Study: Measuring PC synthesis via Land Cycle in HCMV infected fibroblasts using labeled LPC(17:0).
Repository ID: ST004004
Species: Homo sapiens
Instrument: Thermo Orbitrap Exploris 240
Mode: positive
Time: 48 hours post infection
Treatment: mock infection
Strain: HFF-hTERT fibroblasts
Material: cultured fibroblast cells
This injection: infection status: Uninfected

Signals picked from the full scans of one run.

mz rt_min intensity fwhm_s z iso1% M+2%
863.6976 8.81 6.3e5 10 1 45 15
706.6129 8.81 3.6e5 4 1 63 -
918.6948 8.81 2.3e5 16 - - -
626.5723 8.81 1.8e5 5 1 47 -
631.5273 8.81 1.4e5 6 - - -
710.6660 8.81 1.2e5 7 1 52 -
790.7094 8.81 1.1e5 4 1 67 -
688.5878 8.81 1.1e5 4 - - -
464.3734 8.81 8.4e4 14 - - -
610.4103 8.81 8.4e4 23 - - -
711.5694 8.81 8.1e4 3 - - -
802.6327 8.82 5.9e5 7 1 52 16
814.7146 8.82 2.0e5 4 - - -
836.6980 8.82 1.9e5 4 - - -
857.6823 8.82 1.4e5 13 - - -
931.6846 8.82 1.1e5 8 - - -
654.6395 8.82 9.5e4 8 - - -
776.6525 8.83 1.7e5 15 - - -
660.6320 8.83 1.3e5 4 - - -
414.2701 8.84 1.5e5 32 - - -
846.5941 8.84 8.0e4 6 1 63 -
856.6788 8.85 2.4e5 13 - - -
824.6140 8.85 2.0e5 6 1 55 -
834.6366 8.85 1.5e5 6 1 50 -
932.6876 8.85 7.3e4 11 - - -
856.6201 8.85 6.6e4 4 - - -
800.7340 8.86 6.6e5 4 1 55 14
681.6027 8.86 4.1e5 5 1 59 21
636.6290 8.86 2.2e5 4 1 31 -
749.7286 8.86 2.2e5 3 - - -
919.6982 8.86 1.4e5 16 - - -
786.7186 8.86 1.2e5 4 1 54 -
758.6880 8.86 6.9e4 4 - - -
660.4888 8.86 6.9e4 11 - - -
716.6401 8.87 8.0e5 5 1 46 12
709.7185 8.87 1.8e5 4 1 59 -
648.6098 8.87 1.4e5 3 - - -
586.5928 8.87 7.3e4 4 - - -
862.7114 8.87 6.8e4 3 - - -
748.7343 8.87 6.5e4 4 - - -
828.6479 8.88 7.9e5 6 1 60 -
850.6298 8.88 3.1e5 5 1 55 -
872.6097 8.88 1.4e5 5 1 52 -
826.6678 8.89 3.5e5 21 1 42 -
663.4955 8.89 2.0e5 6 1 49 -
810.6373 8.89 1.8e5 8 1 59 -
732.6290 8.89 1.4e5 4 1 60 -
826.7118 8.89 1.3e5 4 - - -
715.5095 8.89 1.2e5 4 1 41 -
575.5010 8.89 9.8e4 4 - - -
816.5754 8.89 6.9e4 4 - - -
366.3731 8.89 6.2e4 7 - - -
481.4251 8.90 8.4e5 6 1 26 -
669.5773 8.90 2.4e5 5 - - -
848.6950 8.90 1.4e5 6 1 48 -
625.5401 8.90 1.3e5 6 1 48 -
724.6455 8.90 1.2e5 5 - - -
1037.6340 8.90 1.2e5 4 - - -
874.6544 8.90 1.0e5 27 - - -
832.6198 8.90 7.2e4 13 - - -
555.5345 8.91 1.2e5 4 - - -
537.5226 8.91 1.1e5 3 - - -
738.5991 8.92 1.9e5 4 1 47 -
1295.1459 8.92 1.6e5 4 1 70 34
577.5169 8.92 1.6e5 4 - - -
696.6076 8.93 5.1e5 4 1 38 -
1318.2326 8.93 3.9e5 3 1 88 41
707.7021 8.93 3.1e5 4 1 72 -
686.5852 8.93 2.6e5 4 1 45 -
761.7308 8.93 2.2e5 4 1 55 29
721.7184 8.93 1.7e5 5 1 52 -
1296.2509 8.93 1.4e5 2 1 93 -
714.6187 8.93 1.2e5 4 - - -
794.7607 8.93 1.1e5 5 - - -
695.6112 8.93 9.5e4 6 - - -
441.2976 8.93 7.6e4 52 - - -
674.6254 8.94 8.0e5 5 1 36 -
774.7494 8.94 3.4e5 4 - - -
692.6663 8.94 2.9e5 4 1 31 -
612.6083 8.94 2.9e5 5 1 50 -
789.7619 8.94 1.6e5 3 - - -
692.6366 8.94 1.4e5 3 1 61 -
793.7568 8.94 1.3e5 4 - - -
732.5813 8.94 1.1e5 4 - - -
906.2603 8.94 8.4e4 8 - - -
663.6120 8.94 7.2e4 9 - - -
894.6944 8.95 6.7e5 14 1 52 -
802.6676 8.95 3.8e5 13 1 69 23
656.5828 8.95 3.8e5 25 1 54 99
756.6892 8.95 2.8e5 4 1 47 -
1244.0596 8.95 2.6e5 4 1 84 -
882.6945 8.95 1.3e5 13 1 55 -
818.6617 8.95 1.2e5 6 1 66 -
777.6560 8.95 1.2e5 5 - - -
733.6992 8.95 1.0e5 4 - - -
766.6553 8.95 9.9e4 10 - - -
995.7166 8.95 9.6e4 3 - - -
876.6480 8.95 8.2e4 7 - - -
393.2907 8.95 7.7e4 57 - - -
688.6407 8.95 7.1e4 4 - - -
687.5149 8.96 8.1e5 4 1 47 -
742.6729 8.96 6.7e5 4 1 50 15
597.5451 8.96 6.0e5 4 1 43 -
1211.1098 8.96 5.9e5 3 1 81 60
670.6349 8.96 5.4e5 4 1 47 -
828.6834 8.96 2.8e5 18 - - -
677.4859 8.96 2.4e5 4 1 41 22
628.5869 8.96 2.1e5 4 1 44 -
819.7216 8.96 1.9e5 6 - - -
1009.8035 8.96 1.8e5 4 1 60 -
696.6496 8.96 1.6e5 4 1 60 -
876.6847 8.96 1.5e5 13 1 49 -
749.4854 8.96 1.4e5 4 - - -
1260.0745 8.96 1.4e5 3 - - -
685.5167 8.96 1.3e5 5 - - -
1187.9976 8.96 1.2e5 3 - - -
1004.8488 8.96 9.8e4 4 - - -
679.4304 8.96 9.5e4 3 - - -
944.7104 8.96 9.3e4 11 - - -
831.7224 8.96 9.0e4 13 - - -
824.6979 8.96 7.8e4 9 - - -
872.6390 8.96 7.3e4 9 - - -
531.4615 8.96 7.3e4 16 - - -
1159.9643 8.96 7.1e4 3 - - -
550.5556 8.96 6.7e4 2 - - -
405.2102 8.96 6.7e4 8 - - -
822.6816 8.96 6.7e4 4 - - -
635.5011 8.97 8.0e5 4 1 47 -
755.5025 8.97 2.1e5 4 1 62 -
681.4995 8.97 2.0e5 4 - - -
741.6774 8.97 1.9e5 4 - - -
663.5345 8.97 1.7e5 5 1 58 -
854.6621 8.97 1.3e5 5 - - -
784.6666 8.97 1.2e5 5 - - -
823.4895 8.97 1.1e5 3 - - -
780.5513 8.97 8.6e4 6 - - -
665.4602 8.97 8.1e4 12 - - -
676.6599 8.99 1.8e5 4 1 46 -
853.6515 8.99 1.3e5 4 - - -
868.7607 8.99 8.1e4 4 - - -
537.5356 8.99 7.6e4 17 - - -
396.3320 8.99 6.6e4 13 - - -
680.7030 9.00 5.7e5 4 1 55 11
829.7159 9.00 4.7e5 11 1 55 -
666.6869 9.00 1.4e5 4 - - -
409.1622 9.00 8.8e4 33 - - -
603.5326 9.01 1.8e5 6 1 42 -
563.5400 9.01 1.2e5 4 1 55 -
607.6221 9.01 1.2e5 4 - - -
606.6185 9.02 1.8e5 4 - - -
792.6707 9.02 9.3e4 18 - - -
682.6711 9.02 7.0e4 5 - - -
429.0887 9.02 6.7e4 50 - - -
664.5877 9.03 6.4e5 4 1 36 -
669.5431 9.03 3.7e5 4 1 42 -
734.6657 9.03 7.7e4 4 - - -
624.6291 9.04 5.6e5 4 1 41 11
748.6818 9.04 3.1e5 4 1 58 -
619.4912 9.04 2.3e5 24 1 43 -
339.2894 9.04 1.8e5 8 1 31 -
725.7490 9.04 9.5e4 4 1 58 -
829.6865 9.04 8.9e4 20 - - -
674.6455 9.05 7.0e5 4 1 41 -
605.5504 9.05 4.8e5 6 1 48 13
656.6352 9.05 4.0e5 5 1 48 -
696.6282 9.05 2.6e5 4 1 59 -
668.6553 9.05 2.3e5 4 1 42 -
775.7673 9.05 2.1e5 4 1 51 -
710.6655 9.05 1.7e5 4 1 49 -
646.6111 9.05 1.3e5 5 1 45 -
682.6345 9.05 1.1e5 6 - - -
768.6897 9.05 1.0e5 4 - - -
690.6374 9.05 8.0e4 3 - - -
623.5609 9.05 6.6e4 4 - - -
661.5165 9.05 6.4e4 4 - - -
675.5536 9.06 6.5e5 6 1 47 12
740.6767 9.06 3.7e5 6 - - -
442.2953 9.06 8.0e4 35 - - -
873.7047 9.06 7.3e4 10 - - -
752.6765 9.06 7.2e4 6 - - -
793.6745 9.06 7.1e4 8 - - -
782.7025 9.06 7.0e4 6 - - -
809.6226 9.06 6.6e4 6 - - -
733.7553 9.07 1.0e5 5 1 45 -
668.5827 9.07 7.1e4 11 - - -
632.6344 9.08 4.7e5 4 1 43 10
654.6166 9.08 7.1e4 4 - - -
672.6268 9.09 4.5e5 4 1 50 -
751.7655 9.09 2.9e5 4 1 56 -
786.6372 9.09 2.6e5 7 1 48 -
509.4564 9.09 1.7e5 5 1 34 -
808.6195 9.09 1.2e5 6 - - -
777.7625 9.09 1.0e5 4 1 51 -
636.6291 9.10 7.9e5 4 1 48 12
772.2741 9.10 5.2e5 4 1 71 57
658.6110 9.10 4.8e5 4 1 40 -
737.7497 9.10 3.5e5 4 1 55 16
852.6832 9.10 2.4e5 20 1 60 -
862.7113 9.10 2.0e5 4 1 54 -
690.6037 9.10 9.1e4 9 1 67 -
